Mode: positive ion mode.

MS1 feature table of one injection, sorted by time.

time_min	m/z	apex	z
15.40	111.693	1.4e1	-
15.40	125.969	1.3e1	-
15.41	575.528	2.2e1	-
15.41	167.988	1.5e1	-
15.41	136.020	1.3e1	-
15.41	458.465	1.2e1	-
15.41	110.962	9.8e0	-
15.42	564.546	5.5e1	-
15.42	636.650	3.9e1	-
15.42	223.986	3.7e1	-
15.42	638.659	3.0e1	-
15.42	704.709	2.3e1	-
15.42	484.490	2.3e1	-
15.42	572.527	2.0e1	-
15.42	649.633	2.0e1	-
15.42	677.665	1.8e1	-
15.42	533.479	1.3e1	-
15.42	207.016	1.0e1	-
15.42	258.898	1.0e1	-
15.42	582.591	4.4e1	-
15.42	223.991	4.3e1	-
15.42	616.576	3.8e1	-
15.42	651.663	2.7e1	-
15.42	642.598	2.2e1	-
15.42	639.670	1.9e1	-
15.42	229.142	1.5e1	-
15.42	454.441	1.2e1	-
15.42	171.149	1.1e1	-
15.42	157.089	9.1e0	-
15.43	607.590	2.5e1	-
15.43	555.571	2.2e1	-
15.43	599.632	1.3e1	-
15.44	608.613	5.0e1	-
15.44	524.512	4.8e1	-
15.44	568.577	4.5e1	-
15.44	577.550	3.3e1	-
15.44	527.533	1.6e1	-
15.44	338.341	1.5e1	-
15.45	562.527	4.9e1	-
15.45	702.681	2.3e1	-
15.45	678.685	2.2e1	-
15.45	647.632	2.1e1	-
15.45	442.445	1.0e1	-
15.46	534.502	4.6e1	-
15.46	560.520	4.4e1	-
15.46	636.635	4.3e1	-
15.46	142.989	3.9e1	-
15.46	508.489	3.3e1	-
15.46	628.581	2.7e1	1
15.46	690.681	2.6e1	-
15.47	576.545	5.5e1	-
15.47	245.882	3.5e1	-
15.47	614.570	3.1e1	-
15.47	537.517	2.9e1	-
15.47	656.603	2.3e1	-
15.47	100.956	2.1e1	-
15.47	492.460	1.9e1	-
15.47	598.627	1.7e1	-
15.47	659.654	1.6e1	-
15.47	574.528	4.3e1	-
15.47	637.643	3.1e1	-
15.47	572.516	2.8e1	-
15.47	652.670	2.5e1	-
15.47	625.645	2.1e1	-
15.47	547.513	1.5e1	-
15.48	512.515	4.1e1	-
15.48	621.609	3.2e1	-
15.48	494.470	2.8e1	-
15.48	617.588	2.5e1	-
15.48	679.682	1.3e1	-
15.48	111.777	1.1e1	-
15.48	109.521	9.1e0	-
15.49	555.564	2.8e1	-
15.49	619.602	2.7e1	-
15.49	639.653	2.1e1	-
15.49	156.995	1.2e1	-
15.49	185.988	1.0e1	-
15.50	597.614	2.0e1	-
15.50	631.592	1.9e1	-
15.50	301.138	1.5e1	-
15.50	573.528	1.5e1	-
15.51	586.533	2.8e1	-
15.51	527.542	2.0e1	-
15.51	570.597	1.6e1	-
15.51	137.965	1.3e1	-
15.52	596.601	4.4e1	-
15.52	563.534	3.2e1	-
15.52	581.590	2.8e1	-
15.52	595.604	2.5e1	-
15.52	667.615	2.1e1	-
15.52	704.694	2.1e1	-
15.52	509.491	2.0e1	-
15.52	156.995	1.2e1	-
15.53	540.547	4.9e1	-
15.53	182.963	4.9e1	-
15.53	555.576	2.1e1	-
15.53	670.640	2.1e1	-
15.53	716.695	1.7e1	-
15.53	730.713	1.6e1	-
15.53	112.081	1.4e1	-
15.53	495.476	1.4e1	-
15.53	182.190	1.2e1	-
15.53	165.990	3.8e1	-
15.53	498.504	3.0e1	-
15.53	532.481	3.0e1	-
15.53	482.465	2.5e1	-
15.53	537.512	2.4e1	-
15.53	547.496	2.1e1	-
15.53	140.960	1.9e1	-
15.53	504.449	1.4e1	-
15.53	306.903	1.1e1	-
15.53	157.085	1.1e1	-
15.53	101.964	1.0e1	-
15.54	664.668	4.5e1	-
15.54	636.648	4.2e1	-
15.54	635.631	3.0e1	-
15.54	471.323	2.7e1	-
15.54	649.647	2.6e1	-
15.54	136.022	1.1e1	-
15.55	522.506	4.2e1	-
15.55	494.460	3.2e1	-
15.55	513.525	1.5e1	-
15.56	662.659	3.8e1	-
15.56	496.484	3.4e1	-
15.56	701.673	1.5e1	-
15.56	486.496	1.4e1	-
15.57	526.534	5.4e1	-
15.57	508.475	3.4e1	-
15.57	672.641	3.0e1	-
15.57	702.688	2.1e1	-
15.57	680.709	1.6e1	-
15.57	125.975	1.3e1	-
15.57	499.511	1.3e1	-
15.57	680.591	1.0e1	-
15.57	928.258	1.0e1	-
15.58	560.516	4.9e1	1
15.58	624.639	3.5e1	1
15.58	617.582	3.1e1	-
15.58	542.557	2.6e1	-
15.58	535.498	2.4e1	-
15.58	570.506	2.4e1	-
15.58	528.548	2.2e1	-
15.58	102.087	1.0e1	-
15.58	492.450	1.9e1	-
15.58	504.459	1.4e1	-
15.58	384.348	1.0e1	-
15.59	186.984	4.7e1	-
15.59	115.965	3.6e1	-
15.59	579.574	3.2e1	-
15.59	482.474	2.5e1	-
15.59	698.654	2.2e1	-
15.59	647.633	2.2e1	-
15.59	629.576	1.9e1	-
15.59	527.530	1.9e1	-
15.59	663.648	1.9e1	-
15.59	229.139	1.9e1	-
15.59	703.699	1.5e1	-
15.59	102.093	1.2e1	-
15.59	306.890	1.2e1	-
15.59	188.976	1.2e1	-
15.60	338.343	4.6e1	-
15.60	660.641	4.1e1	-
15.60	546.501	3.5e1	-
15.60	615.565	2.6e1	-
15.60	558.501	2.5e1	-
15.60	146.980	2.4e1	-
15.60	521.491	2.2e1	-
15.60	480.451	1.7e1	-
15.61	624.631	4.7e1	-
15.61	406.328	3.9e1	-
15.61	532.488	3.3e1	1
15.61	623.626	2.8e1	-
15.61	413.267	2.5e1	-
15.62	675.654	2.7e1	-
15.62	663.667	2.2e1	-
15.62	478.436	1.6e1	-
15.62	450.396	1.3e1	-
15.62	102.507	1.1e1	-
15.63	186.980	4.6e1	-
15.63	607.600	3.9e1	-
15.63	575.538	2.7e1	-
15.63	619.600	2.5e1	-
15.63	651.650	2.5e1	-
15.63	573.390	2.4e1	-
15.63	273.168	2.4e1	-
15.63	112.088	1.5e1	-
15.63	244.887	1.3e1	-
15.64	622.627	5.5e1	-
15.64	568.573	5.5e1	-
15.64	650.657	5.3e1	-
15.64	560.513	3.1e1	-
15.64	927.243	2.1e1	-
15.64	158.966	2.0e1	-
15.64	215.127	1.4e1	-
15.64	595.594	3.2e1	-
15.64	525.514	2.4e1	-
15.64	523.515	2.1e1	-
15.64	665.669	1.6e1	-
15.65	591.567	3.9e1	-
15.65	581.589	3.4e1	-
15.65	607.592	2.9e1	-
15.65	601.539	1.8e1	-
15.65	573.518	1.8e1	-
15.65	499.495	1.4e1	-
15.66	596.612	5.0e1	1
15.66	541.555	2.3e1	-
15.66	513.520	2.3e1	-
15.66	100.958	1.9e1	-
15.66	182.193	1.6e1	-
15.66	393.296	1.5e1	-
15.66	407.327	1.4e1	-
15.67	574.529	4.9e1	-
15.67	632.610	4.8e1	-
15.67	584.604	3.9e1	-
15.67	603.564	3.7e1	-
15.67	614.567	3.2e1	-
15.67	690.694	3.0e1	-
15.67	677.665	2.6e1	-
15.67	574.407	1.1e1	-
15.68	610.621	4.9e1	-
15.68	338.341	4.6e1	-
15.68	165.995	3.0e1	-
15.68	647.620	2.1e1	-
15.68	691.680	1.8e1	-
15.68	454.435	1.3e1	-
15.68	720.737	1.2e1	-
15.68	486.493	1.0e1	-
15.69	406.331	4.8e1	-
15.69	716.705	2.2e1	-
15.69	654.599	2.1e1	-
15.69	284.909	1.9e1	-
15.69	587.545	1.8e1	-
15.69	521.480	1.5e1	-
15.69	483.478	1.4e1	-
15.69	530.367	1.3e1	-
15.69	603.410	1.0e1	-
15.69	602.562	4.9e1	-
15.69	717.687	1.2e1	-
15.70	638.646	4.1e1	-
15.70	563.535	3.4e1	-
15.70	672.631	2.9e1	-
15.70	575.528	2.5e1	-
15.70	528.547	2.2e1	-
15.70	478.432	1.8e1	-
15.70	703.685	1.2e1	-
15.71	427.304	2.7e1	-
15.71	569.581	2.5e1	-
15.71	661.644	2.5e1	-
15.71	441.290	2.2e1	-
15.71	558.501	2.2e1	-
15.72	648.637	5.2e1	-
15.72	574.534	4.8e1	-
15.72	512.513	3.7e1	-
15.72	565.553	3.5e1	-
15.72	165.988	2.8e1	-
15.72	598.635	2.1e1	-
15.72	102.129	1.2e1	-
15.72	456.454	1.1e1	-
15.73	548.518	5.5e1	-
15.73	582.585	5.2e1	-
15.73	573.403	3.7e1	-
15.73	600.557	3.4e1	-
15.73	514.538	2.3e1	-
15.73	705.717	1.9e1	-
15.73	730.715	1.8e1	-
15.74	526.527	4.9e1	-
15.74	182.966	4.4e1	-
15.74	688.664	3.1e1	-
15.74	663.667	3.0e1	-
15.74	498.507	2.9e1	1
15.74	686.649	2.6e1	-
15.74	680.705	2.2e1	-
15.74	541.546	2.1e1	-
15.74	101.011	2.0e1	-
15.74	657.615	1.5e1	-
15.74	138.986	1.3e1	-
15.74	105.956	9.8e0	-
15.75	610.630	4.7e1	-
15.75	651.661	3.1e1	-
15.75	555.572	2.6e1	-
15.75	471.323	2.0e1	-
15.75	521.490	1.9e1	-
15.75	643.582	1.6e1	-
15.75	543.565	1.2e1	-
15.75	146.979	2.7e1	-
15.75	523.503	2.4e1	-
15.75	114.014	1.3e1	-
15.76	512.520	3.6e1	-
15.76	223.985	2.9e1	-
15.76	631.602	2.9e1	-
15.76	535.499	2.4e1	-
15.76	301.144	2.2e1	-
15.76	698.666	1.8e1	-
15.76	667.706	1.6e1	-
15.76	102.126	1.3e1	-
15.76	772.743	1.2e1	-
15.76	110.020	1.2e1	-
15.77	619.596	3.3e1	-
15.77	547.504	2.5e1	-
15.77	165.991	2.4e1	-
15.77	518.473	2.1e1	-
15.77	694.716	2.0e1	-
15.77	273.165	1.9e1	-
15.77	497.486	1.6e1	-
15.77	226.947	1.4e1	-
15.78	510.503	4.6e1	-
15.78	600.543	3.7e1	-
15.78	628.579	3.7e1	-
15.78	520.482	3.5e1	-
15.78	680.689	3.2e1	-
15.78	572.516	3.0e1	-
15.78	654.596	3.0e1	-
15.78	397.212	2.4e1	-
15.78	625.656	2.2e1	-
15.78	117.964	1.3e1	-
15.78	767.458	1.0e1	-
15.78	109.519	9.1e0	-
15.79	624.642	5.3e1	-
15.79	560.521	3.9e1	-
15.79	647.627	2.6e1	-
15.79	730.691	1.7e1	-
15.79	687.668	1.6e1	-
15.80	551.537	4.6e1	-
15.80	565.543	3.1e1	-
15.80	642.590	3.0e1	-
15.80	528.539	2.3e1	-
15.80	509.469	2.3e1	-
15.80	679.702	2.1e1	-
15.80	716.710	2.0e1	-
15.80	514.530	2.0e1	-
15.80	141.953	1.8e1	-
15.80	516.431	1.2e1	-
15.80	660.636	5.0e1	-
15.80	605.570	4.1e1	-
15.80	649.650	3.2e1	-
15.80	651.647	3.0e1	-
15.80	589.551	2.8e1	-
15.80	672.625	2.6e1	-
15.80	615.562	2.4e1	-
15.80	706.720	2.0e1	-
15.80	559.490	1.7e1	-
15.80	436.349	1.5e1	-
15.80	701.667	1.4e1	-
15.80	136.026	1.2e1	-
15.80	585.596	1.0e1	-
15.80	519.472	1.0e1	-
15.81	529.373	5.0e1	-
15.81	650.655	4.4e1	-
15.81	692.702	2.9e1	-
15.81	506.470	2.3e1	1
15.81	659.614	1.9e1	-
15.81	102.130	1.9e1	-
15.81	182.192	1.4e1	-
15.81	500.522	1.4e1	-
15.81	574.391	1.1e1	-
15.82	593.577	4.5e1	-
15.82	623.629	4.0e1	-
15.82	603.561	3.7e1	-
15.82	145.955	3.3e1	-
15.82	645.616	2.5e1	-
15.82	483.471	1.5e1	-
15.83	243.883	4.3e1	-
15.83	534.498	3.8e1	-
15.83	586.538	3.8e1	-
15.83	494.461	3.0e1	3
15.83	728.707	1.6e1	-
15.84	662.658	5.0e1	-
15.84	579.566	5.0e1	-
15.84	186.983	3.2e1	-
15.84	702.693	3.0e1	-
15.84	537.517	2.8e1	-
15.84	406.330	2.6e1	-
15.84	215.129	1.9e1	-
15.85	546.491	3.1e1	-
15.85	223.991	2.9e1	-
15.85	556.570	2.8e1	-
15.85	142.990	2.6e1	-
15.85	509.494	2.0e1	-
15.85	523.492	1.9e1	-
15.85	519.462	1.2e1	-
15.86	610.621	5.4e1	-
15.86	570.590	3.1e1	-
15.86	549.513	3.0e1	-
15.86	700.661	3.0e1	-
15.86	542.566	2.8e1	-
15.86	927.234	2.3e1	-
15.86	125.971	1.2e1	-
15.86	419.318	1.2e1	-
15.86	610.630	5.1e1	-
15.86	534.506	4.5e1	-
15.86	569.583	2.6e1	-
15.86	621.442	2.0e1	-
15.86	103.954	1.4e1	-
15.86	456.448	1.0e1	-
15.87	678.689	4.3e1	1
15.87	591.567	3.7e1	-
15.87	532.482	2.9e1	-
15.87	587.532	2.5e1	-
15.87	597.616	2.4e1	-
15.87	667.686	2.4e1	-
